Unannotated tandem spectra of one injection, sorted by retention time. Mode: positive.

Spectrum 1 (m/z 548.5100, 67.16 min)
m/z 282.270 (100) 284.305 (48) 309.281 (36) 310.322 (36) 530.567 (35) 281.268 (33) 475.421 (24) 531.467 (16) 265.191 (9) 342.242 (5) 341.174 (5).

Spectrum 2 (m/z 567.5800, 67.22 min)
m/z 310.371 (100) 282.324 (94) 311.345 (69) 283.315 (54) 281.336 (48) 309.363 (44) 549.670 (30) 328.352 (30) 300.320 (26) 329.357 (21) 299.330 (15) 301.324 (15) 327.363 (13) 312.296 (11).

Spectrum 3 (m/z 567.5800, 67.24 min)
m/z 310.311 (100) 282.299 (88) 311.306 (71) 283.279 (53) 281.315 (49) 309.341 (47) 549.563 (34) 328.321 (30) 300.299 (25) 329.308 (17) 299.309 (15) 301.308 (14) 327.312 (13) 312.330 (10).

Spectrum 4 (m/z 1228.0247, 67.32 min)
m/z 565.660 (100) 1193.440 (24) 309.235 (22) 310.250 (17) 1172.312 (16) 1021.953 (14) 327.108 (13) 1097.860 (13) 1128.740 (13) 1163.267 (12) 444.435 (10) 1033.926 (10) 946.884 (10) 611.538 (9).

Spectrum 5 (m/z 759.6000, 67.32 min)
m/z 184.075 (100) 195.038 (97) 116.969 (61) 185.078 (7) 125.001 (5).

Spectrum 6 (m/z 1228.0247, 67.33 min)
m/z 565.742 (100) 1210.037 (18) 827.714 (10) 309.331 (9) 1133.226 (9) 565.140 (9) 1192.148 (9) 1078.848 (8) 870.859 (8) 1120.224 (7) 1046.307 (7) 947.293 (7) 1209.030 (6) 1211.064 (6).

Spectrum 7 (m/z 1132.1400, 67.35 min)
m/z 685.512 (100) 1113.937 (64) 1086.087 (56) 469.294 (50) 565.604 (46) 767.948 (44) 1096.167 (26) 658.429 (25) 731.645 (24) 282.056 (23) 1115.011 (21) 1037.364 (20) 1097.171 (19) 357.267 (19).

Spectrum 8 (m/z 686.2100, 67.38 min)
m/z 361.030 (100) 359.032 (95) 357.071 (65) 355.073 (57) 431.091 (53) 360.032 (53) 149.046 (49) 225.045 (47) 221.086 (44) 343.019 (40) 341.021 (34) 239.097 (33) 356.074 (32) 429.092 (27).

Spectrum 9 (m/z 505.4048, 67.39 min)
m/z 487.508 (100) 488.469 (62) 486.654 (12) 469.405 (11) 449.381 (8) 423.508 (7) 445.480 (7) 247.211 (7) 433.458 (6) 447.201 (6) 179.221 (6) 361.310 (5) 235.097 (5) 417.278 (5).

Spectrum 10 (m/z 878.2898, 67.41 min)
m/z 829.257 (100) 237.041 (21) 828.535 (16) 607.226 (8).

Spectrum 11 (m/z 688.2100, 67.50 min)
m/z 361.030 (100) 357.071 (59) 363.027 (41) 362.029 (37) 149.046 (36) 360.032 (34) 359.034 (34) 431.091 (32) 343.019 (32) 225.045 (26) 221.086 (25) 358.072 (25) 223.082 (24) 433.089 (24).

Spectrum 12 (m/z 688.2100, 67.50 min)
m/z 431.099 (100) 433.089 (76) 432.112 (62) 430.151 (26) 357.086 (18) 343.015 (16) 429.067 (13) 359.037 (11) 358.126 (7) 343.997 (6) 356.088 (5) 345.016 (5) 355.131 (4) 341.008 (4).

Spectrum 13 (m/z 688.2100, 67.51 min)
m/z 431.157 (100) 433.135 (95) 432.127 (66) 430.136 (33) 357.103 (21) 343.046 (18) 429.153 (16) 358.102 (11) 359.099 (10) 344.112 (9) 356.125 (8) 355.091 (7) 345.019 (6) 342.145 (6).

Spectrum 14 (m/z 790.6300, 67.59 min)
m/z 184.008 (100) 185.042 (27) 605.615 (23) 663.505 (12) 186.005 (9) 649.645 (8) 772.624 (4).

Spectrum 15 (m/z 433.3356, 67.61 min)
m/z 289.092 (100) 275.074 (85) 141.099 (73) 127.031 (63) 415.392 (61) 320.989 (47) 85.105 (47) 377.047 (32) 322.992 (30) 293.204 (27) 416.358 (19) 148.960 (19) 307.168 (16) 345.084 (10).

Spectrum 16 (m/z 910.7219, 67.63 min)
m/z 892.724 (100) 893.895 (65) 850.644 (28) 763.882 (19) 525.458 (16) 721.815 (15) 889.614 (15) 465.484 (15) 593.225 (14) 847.624 (14) 506.500 (13) 539.374 (12) 851.502 (12) 749.768 (12).

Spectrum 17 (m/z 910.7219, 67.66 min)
m/z 893.014 (100) 847.797 (72) 626.413 (72) 850.719 (45) 854.756 (44) 629.702 (38) 507.738 (36) 650.802 (35) 375.206 (31) 863.812 (31) 609.497 (30) 829.835 (27) 628.579 (27) 813.813 (27).

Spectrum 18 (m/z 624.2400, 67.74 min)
m/z 221.086 (100) 239.097 (83) 295.106 (74) 225.045 (72) 149.046 (45) 299.065 (41) 369.125 (36) 167.057 (19) 281.054 (19) 313.117 (15) 355.073 (11) 359.032 (5) 418.166 (5) 417.162 (5).

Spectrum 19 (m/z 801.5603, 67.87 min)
m/z 219.102 (100) 184.012 (33) 783.886 (24) 784.560 (19) 728.304 (11) 783.015 (7) 203.060 (6) 660.713 (5).

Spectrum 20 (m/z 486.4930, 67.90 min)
m/z 469.452 (100) 468.467 (90) 451.032 (35) 426.129 (17) 292.167 (15) 427.008 (13) 441.476 (11) 195.082 (11) 248.284 (11) 112.142 (11) 359.239 (10) 423.498 (9) 342.397 (9) 365.081 (8).

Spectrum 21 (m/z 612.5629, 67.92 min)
m/z 556.364 (100) 264.292 (80) 595.567 (62) 357.090 (56) 577.618 (50) 313.261 (50) 339.283 (37) 356.090 (33) 355.055 (32) 594.716 (25) 555.409 (18) 451.509 (12) 500.359 (8) 358.096 (8).

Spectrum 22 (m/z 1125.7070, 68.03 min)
m/z 955.473 (100) 1011.586 (78) 1067.719 (46) 1069.730 (25) 1107.989 (17) 899.515 (16) 1068.911 (15) 1023.927 (10) 1109.278 (10) 843.470 (9) 956.087 (9) 1065.842 (9) 635.494 (7) 1106.920 (7).

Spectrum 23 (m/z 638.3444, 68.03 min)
m/z 582.252 (100) 526.189 (31) 283.266 (24) 311.297 (24) 581.247 (13) 525.185 (12) 393.090 (12) 394.093 (10) 337.027 (6) 310.311 (5).

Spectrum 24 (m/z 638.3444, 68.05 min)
m/z 582.263 (100) 621.488 (29) 581.174 (21) 620.801 (14) 339.271 (12) 603.593 (9) 619.648 (9) 311.233 (8) 283.202 (6) 583.006 (5).

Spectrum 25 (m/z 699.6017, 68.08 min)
m/z 429.320 (100) 681.585 (45) 357.323 (39) 375.281 (12) 269.337 (5).

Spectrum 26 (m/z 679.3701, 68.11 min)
m/z 661.520 (100) 662.608 (67) 607.657 (54) 451.528 (41) 660.814 (23) 669.993 (22) 465.449 (19) 623.543 (18) 643.926 (18) 479.469 (14) 650.459 (14) 651.414 (13) 396.441 (11) 621.473 (11).

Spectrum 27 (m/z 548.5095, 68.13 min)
m/z 475.326 (100) 282.330 (64) 284.346 (45) 530.611 (41) 531.464 (24) 281.257 (9) 310.261 (8) 419.332 (6) 309.292 (5) 265.250 (4).

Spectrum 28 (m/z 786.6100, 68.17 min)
m/z 184.003 (100) 731.305 (20) 645.669 (4).

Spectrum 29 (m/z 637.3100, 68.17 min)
m/z 581.248 (100) 525.185 (41) 393.090 (23) 637.309 (11) 337.026 (10) 469.122 (5).

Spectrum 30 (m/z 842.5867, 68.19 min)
m/z 184.075 (100) 787.338 (20) 185.079 (10) 731.277 (5) 767.370 (4).

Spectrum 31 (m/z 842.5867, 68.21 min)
m/z 787.356 (100) 824.669 (8) 184.030 (7) 731.341 (6) 807.670 (5) 825.705 (4) 657.650 (4).

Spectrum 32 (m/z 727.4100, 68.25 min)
m/z 710.412 (100) 351.337 (77) 352.324 (35) 709.236 (27) 341.992 (25) 353.410 (21) 334.333 (15) 335.401 (14) 340.081 (13) 333.376 (11) 364.390 (10) 340.980 (9) 365.413 (9) 454.434 (7).

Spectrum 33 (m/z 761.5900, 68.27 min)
m/z 184.021 (100) 185.021 (16) 717.299 (5) 743.834 (4).

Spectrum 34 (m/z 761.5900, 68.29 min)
m/z 183.990 (100) 185.018 (14) 717.167 (5).

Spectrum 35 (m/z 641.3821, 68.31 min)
m/z 624.638 (100) 623.660 (96) 297.311 (60) 283.332 (50) 194.957 (47) 412.483 (36) 622.695 (29) 585.335 (24) 269.318 (24) 384.453 (23) 522.625 (21) 613.218 (20) 284.268 (20) 494.544 (18).

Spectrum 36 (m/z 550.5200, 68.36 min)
m/z 478.487 (100) 477.449 (71) 532.505 (31) 533.455 (23) 476.490 (21) 284.304 (14) 460.442 (14) 496.522 (5) 283.285 (4) 282.180 (4) 475.488 (4).

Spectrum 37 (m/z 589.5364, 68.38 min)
m/z 571.621 (100) 309.387 (61) 305.285 (46) 572.561 (38) 307.316 (24) 323.327 (19) 325.333 (13) 553.473 (12) 308.359 (11) 310.357 (11) 339.377 (8) 263.137 (8) 351.382 (7) 460.326 (6).

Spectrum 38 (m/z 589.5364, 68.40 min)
m/z 571.694 (100) 309.376 (47) 325.349 (16) 327.239 (15) 323.265 (15) 553.610 (15) 306.347 (11) 460.468 (11) 573.554 (9) 572.755 (9) 308.320 (8) 557.654 (7) 263.230 (7) 529.408 (7).

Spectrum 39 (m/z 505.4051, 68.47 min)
m/z 487.537 (100) 488.409 (51) 455.506 (24) 433.418 (13) 445.397 (11) 448.720 (7) 221.276 (6) 443.443 (6) 337.182 (5) 281.059 (5) 399.406 (5) 489.403 (4) 235.127 (4) 452.407 (4).

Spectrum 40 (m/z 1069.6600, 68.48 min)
m/z 845.408 (100) 901.471 (69) 844.406 (61) 957.535 (47) 789.344 (38) 788.341 (31) 900.467 (30) 956.530 (16) 843.403 (12) 732.278 (7) 787.339 (7) 733.280 (6) 899.464 (6) 846.408 (4).

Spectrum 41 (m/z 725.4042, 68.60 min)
m/z 351.363 (100) 707.839 (76) 708.521 (68) 364.328 (35) 340.018 (22) 365.277 (20) 333.304 (13) 362.400 (11) 706.875 (10) 601.542 (10) 690.495 (9) 666.594 (9) 667.364 (9) 361.420 (8).

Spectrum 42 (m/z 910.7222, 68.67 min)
m/z 892.999 (100) 893.952 (77) 847.808 (44) 850.737 (42) 504.497 (28) 749.737 (28) 863.731 (27) 665.814 (25) 831.713 (25) 577.616 (20) 763.671 (19) 511.494 (19) 883.710 (17) 479.566 (16).

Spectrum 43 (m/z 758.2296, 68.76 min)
m/z 299.065 (100) 359.032 (73) 149.046 (58) 415.041 (49) 281.054 (46) 355.073 (43) 184.075 (33) 221.086 (32) 225.045 (32) 341.021 (30) 239.097 (26) 167.057 (25) 429.093 (18) 344.980 (17).

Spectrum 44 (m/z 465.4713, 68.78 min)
m/z 411.443 (100) 391.420 (16) 393.421 (5) 373.407 (5).

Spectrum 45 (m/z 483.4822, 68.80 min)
m/z 97.102 (100) 329.172 (94) 111.117 (74) 458.532 (72) 208.055 (67) 310.774 (66) 313.883 (65) 327.976 (64) 103.120 (56) 423.472 (55) 155.091 (54) 263.042 (52) 270.129 (51) 106.095 (49).

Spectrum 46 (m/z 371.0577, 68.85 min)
m/z 328.977 (100) 194.972 (19) 353.051 (16) 294.907 (11) 355.090 (10) 311.009 (9) 259.156 (7) 268.981 (4).

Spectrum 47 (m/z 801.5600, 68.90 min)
m/z 219.129 (100) 784.575 (21) 783.924 (20) 184.018 (18) 660.636 (15) 728.534 (8) 203.061 (7) 782.844 (4).

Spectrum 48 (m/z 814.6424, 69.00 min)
m/z 184.024 (100) 796.736 (11) 184.997 (6).

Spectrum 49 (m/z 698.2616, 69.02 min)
m/z 221.086 (100) 225.045 (91) 239.097 (78) 149.046 (60) 299.064 (58) 295.106 (44) 281.054 (30) 167.057 (25) 369.125 (22) 355.073 (13) 313.116 (9) 312.301 (7) 311.297 (7) 207.034 (5).

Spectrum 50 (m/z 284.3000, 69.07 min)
m/z 267.249 (100) 249.284 (59) 266.236 (41) 256.293 (20) 158.140 (20) 248.225 (16) 247.268 (7).

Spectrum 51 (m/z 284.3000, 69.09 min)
m/z 267.239 (100) 284.302 (67) 249.234 (49) 266.323 (41) 248.215 (18) 256.321 (17) 158.134 (17).

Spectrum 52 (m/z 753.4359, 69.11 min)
m/z 379.364 (100) 361.363 (49) 735.774 (44) 736.523 (43) 392.439 (25) 340.007 (24) 393.355 (16) 365.226 (10) 364.339 (9) 734.499 (9) 390.402 (7) 612.612 (7) 559.728 (5) 389.481 (5).

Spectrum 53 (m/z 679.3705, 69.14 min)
m/z 661.390 (100) 662.542 (47) 493.577 (25) 623.356 (20) 619.677 (10) 507.773 (10) 255.182 (9) 605.646 (7) 644.920 (7) 435.400 (7) 437.475 (7) 365.432 (6) 427.256 (6) 549.741 (6).

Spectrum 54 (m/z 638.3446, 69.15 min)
m/z 582.251 (100) 526.188 (25) 581.246 (15) 393.090 (9) 283.265 (9) 311.297 (9) 525.185 (8) 394.094 (7).

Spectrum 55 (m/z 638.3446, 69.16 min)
m/z 582.290 (100) 621.446 (25) 581.286 (20) 620.793 (11) 593.627 (10) 583.142 (7) 526.277 (5) 311.271 (4).

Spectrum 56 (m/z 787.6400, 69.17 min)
m/z 184.075 (100) 195.038 (43) 116.969 (14) 185.079 (8).

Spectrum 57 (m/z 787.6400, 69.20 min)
m/z 194.999 (100) 184.052 (99) 593.750 (60) 731.358 (24) 185.025 (16) 769.798 (16) 732.425 (13) 770.526 (4).

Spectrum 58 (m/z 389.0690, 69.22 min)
m/z 371.189 (100) 372.285 (40) 370.356 (10) 333.292 (9) 217.052 (6) 195.061 (5) 328.908 (5) 346.280 (5) 277.290 (5).

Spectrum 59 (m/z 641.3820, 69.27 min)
m/z 623.721 (100) 195.019 (72) 622.838 (47) 624.649 (35) 606.634 (30) 283.343 (26) 583.613 (20) 341.348 (18) 480.651 (13) 585.402 (13) 595.953 (10) 339.354 (10) 342.347 (9) 312.316 (9).

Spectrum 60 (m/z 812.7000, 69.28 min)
m/z 794.743 (100) 184.030 (39) 632.687 (19) 795.831 (7) 650.752 (6) 777.644 (5).

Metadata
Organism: Mus musculus
Mass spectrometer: LTQ Orbitrap Velos
Preparation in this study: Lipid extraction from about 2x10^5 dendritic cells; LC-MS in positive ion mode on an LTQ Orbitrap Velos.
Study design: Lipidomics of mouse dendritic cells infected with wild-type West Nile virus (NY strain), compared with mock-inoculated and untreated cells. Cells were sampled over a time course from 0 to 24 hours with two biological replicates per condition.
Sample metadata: time: 12 h; material: dendritic cells; treatment: mock inoculum; method: lipidomics, positive mode, LTQ Orbitrap Velos
Title: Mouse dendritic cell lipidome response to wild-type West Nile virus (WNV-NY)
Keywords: omics, proteomics, West Nile virus
MassIVE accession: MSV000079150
